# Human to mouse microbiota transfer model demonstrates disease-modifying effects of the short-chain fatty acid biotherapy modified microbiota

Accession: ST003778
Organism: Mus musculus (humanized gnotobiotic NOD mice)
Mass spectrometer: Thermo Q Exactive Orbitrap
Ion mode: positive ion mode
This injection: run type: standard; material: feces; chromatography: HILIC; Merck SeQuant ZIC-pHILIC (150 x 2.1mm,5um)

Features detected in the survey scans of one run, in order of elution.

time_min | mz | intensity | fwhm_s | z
8.58 | 198.1128 | 9.8e4 | 16 | -
8.60 | 424.8650 | 1.2e5 | 22 | -
8.61 | 204.0661 | 1.2e5 | 12 | -
8.61 | 452.3564 | 1.2e5 | 11 | -
8.61 | 384.2213 | 1.1e5 | 16 | -
8.61 | 158.1180 | 1.0e5 | 32 | -
8.61 | 167.1072 | 1.0e5 | 10 | -
8.61 | 694.8472 | 9.6e4 | 23 | -
8.63 | 180.1025 | 1.2e5 | 26 | -
8.65 | 144.1385 | 2.1e5 | 23 | -
8.65 | 175.0831 | 1.8e5 | 12 | -
8.65 | 218.0817 | 1.6e5 | 14 | -
8.65 | 200.0715 | 1.0e5 | 16 | -
8.65 | 129.0661 | 1.0e5 | 42 | -
8.65 | 610.8668 | 9.9e4 | 19 | -
8.66 | 212.0610 | 1.9e5 | 21 | -
8.66 | 212.1231 | 1.2e5 | 11 | -
8.66 | 142.1227 | 1.1e5 | 39 | -
8.66 | 155.1069 | 9.3e4 | 18 | -
8.69 | 132.0811 | 1.8e5 | 15 | -
8.69 | 130.0654 | 1.2e5 | 14 | -
8.69 | 226.9049 | 1.2e5 | 40 | -
8.69 | 203.1073 | 1.1e5 | 15 | -
8.69 | 128.1072 | 9.9e4 | 18 | -
8.71 | 180.1217 | 6.6e5 | 16 | -
8.71 | 180.0885 | 2.2e5 | 14 | -
8.71 | 235.1178 | 1.3e5 | 40 | -
8.71 | 103.0391 | 1.3e5 | 12 | -
8.71 | 179.1262 | 1.2e5 | 5 | -
8.73 | 205.0712 | 3.0e5 | 11 | -
8.74 | 117.0546 | 5.3e5 | 13 | -
8.74 | 343.1001 | 3.6e5 | 12 | -
8.74 | 420.2235 | 2.4e5 | 12 | -
8.74 | 274.9359 | 1.4e5 | 40 | -
8.74 | 257.1140 | 1.2e5 | 18 | -
8.74 | 219.1750 | 1.1e5 | 13 | -
8.74 | 630.9472 | 1.1e5 | 16 | -
8.74 | 116.1073 | 9.4e4 | 30 | -
8.76 | 321.1181 | 8.2e5 | 14 | 1
8.76 | 219.0866 | 2.4e5 | 13 | -
8.76 | 85.0286 | 2.3e5 | 10 | -
8.76 | 360.1816 | 1.2e5 | 33 | -
8.76 | 132.9649 | 9.7e4 | 13 | -
8.78 | 245.0382 | 2.0e5 | 27 | -
8.78 | 106.0864 | 9.8e4 | 23 | -
8.79 | 340.1935 | 1.3e5 | 8 | -
8.79 | 190.0505 | 9.6e4 | 8 | -
8.81 | 233.0165 | 5.1e5 | 13 | -
8.81 | 212.0744 | 2.3e5 | 34 | -
8.81 | 316.9986 | 2.2e5 | 13 | -
8.81 | 521.2038 | 1.4e5 | 11 | -
8.81 | 484.9641 | 1.3e5 | 18 | -
8.82 | 600.4053 | 2.8e5 | 95 | -
8.82 | 340.2038 | 1.4e5 | 12 | -
8.82 | 215.1756 | 1.3e5 | 27 | -
8.82 | 114.0552 | 1.2e5 | 17 | -
8.82 | 156.0770 | 9.8e4 | 32 | -
8.84 | 261.1894 | 3.0e5 | 32 | -
8.84 | 100.0984 | 3.0e5 | 4 | -
8.84 | 340.2263 | 2.1e5 | 29 | -
8.86 | 249.0115 | 2.5e5 | 12 | -
8.86 | 193.0954 | 2.4e5 | 42 | -
8.86 | 177.0552 | 1.9e5 | 66 | -
8.86 | 212.0559 | 1.3e5 | 9 | -
8.86 | 340.1792 | 1.2e5 | 7 | -
8.86 | 378.9989 | 1.2e5 | 11 | -
8.86 | 86.0602 | 1.0e5 | 26 | -
8.86 | 304.0314 | 9.9e4 | 14 | -
8.87 | 194.0850 | 6.9e5 | 156 | -
8.87 | 422.9637 | 1.7e5 | 13 | -
8.87 | 187.0969 | 1.0e5 | 9 | -
8.89 | 100.1002 | 3.5e5 | 13 | -
8.89 | 453.2780 | 1.4e5 | 13 | -
8.89 | 137.0599 | 1.2e5 | 15 | -
8.89 | 183.0652 | 1.0e5 | 14 | -
8.89 | 226.1803 | 9.8e4 | 11 | -
8.90 | 340.3285 | 1.6e5 | 5 | -
8.90 | 225.1323 | 9.7e4 | 18 | -
8.90 | 157.0976 | 9.7e4 | 15 | -
8.90 | 171.1055 | 9.1e4 | 25 | -
8.92 | 100.1051 | 6.1e5 | 19 | -
8.92 | 246.1340 | 1.6e5 | 13 | -
8.92 | 197.1291 | 1.1e5 | 15 | -
8.93 | 215.0945 | 1.8e5 | 29 | -
8.93 | 353.2070 | 9.2e4 | 12 | -
8.95 | 182.1542 | 1.0e5 | 33 | -
8.97 | 142.0866 | 3.2e5 | 46 | -
8.97 | 188.1287 | 2.5e5 | 45 | -
8.97 | 343.1543 | 1.4e5 | 23 | -
8.98 | 143.0706 | 2.6e5 | 13 | -
8.98 | 187.0375 | 1.5e5 | 13 | -
8.98 | 212.0679 | 1.4e5 | 19 | -
9.00 | 100.1233 | 4.9e5 | 13 | -
9.00 | 716.8293 | 1.3e5 | 12 | -
9.00 | 132.0658 | 1.3e5 | 33 | -
9.00 | 169.0862 | 9.4e4 | 14 | -
9.01 | 193.0454 | 2.7e5 | 13 | -
9.01 | 270.0817 | 1.6e5 | 15 | -
9.01 | 95.0492 | 1.4e5 | 12 | -
9.01 | 197.0598 | 1.1e5 | 14 | -
